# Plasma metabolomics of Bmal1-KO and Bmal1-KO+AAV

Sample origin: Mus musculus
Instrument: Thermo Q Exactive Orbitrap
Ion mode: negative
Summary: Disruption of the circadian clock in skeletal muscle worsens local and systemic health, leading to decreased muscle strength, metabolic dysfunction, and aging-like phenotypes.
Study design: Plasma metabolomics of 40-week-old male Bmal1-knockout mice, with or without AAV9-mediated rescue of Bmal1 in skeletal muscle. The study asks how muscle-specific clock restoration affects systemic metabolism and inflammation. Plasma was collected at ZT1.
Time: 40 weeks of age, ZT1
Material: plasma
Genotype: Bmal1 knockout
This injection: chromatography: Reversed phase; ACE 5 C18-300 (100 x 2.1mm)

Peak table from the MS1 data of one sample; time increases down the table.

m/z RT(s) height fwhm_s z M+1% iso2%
681.066 55 2.1e5 3 - - -
215.361 55 1.1e5 1 - - -
157.062 55 1.0e5 1 - - -
426.900 55 1.0e5 1 - - -
204.071 55 4.5e5 3 - - -
368.940 55 2.5e5 1 - - -
354.964 55 2.2e5 1 - - -
611.062 55 1.9e5 1 - - -
595.085 55 1.8e5 2 - - -
238.039 55 1.4e5 2 - - -
262.061 55 1.4e5 1 - - -
985.172 55 1.1e5 1 - - -
238.834 55 1.1e5 1 - - -
218.086 55 8.6e5 3 1 14 -
310.982 55 6.0e5 2 - - -
263.058 55 5.4e5 2 - - -
152.986 55 2.7e5 4 - - -
352.967 55 2.5e5 2 - - -
979.164 55 2.1e5 2 - - -
963.191 55 2.1e5 2 - - -
127.088 55 2.0e5 2 - - -
190.072 55 1.9e5 3 - - -
629.143 55 1.4e5 2 - - -
86.023 55 1.3e5 1 - - -
159.011 55 4.8e5 2 - - -
297.004 55 3.4e5 2 - - -
289.001 55 2.4e5 2 - - -
903.150 55 2.0e5 2 - - -
887.173 55 2.0e5 2 - - -
370.937 55 1.9e5 2 - - -
377.084 55 1.7e5 2 - - -
942.215 55 1.6e5 2 - - -
553.131 55 1.3e5 1 - - -
118.998 55 1.1e5 1 - - -
589.076 56 7.4e5 3 1 31 -
275.022 56 3.6e5 3 - - -
245.077 56 2.6e5 4 - - -
865.196 56 2.3e5 1 - - -
573.103 56 8.7e5 3 1 22 -
171.077 56 8.1e5 3 - - -
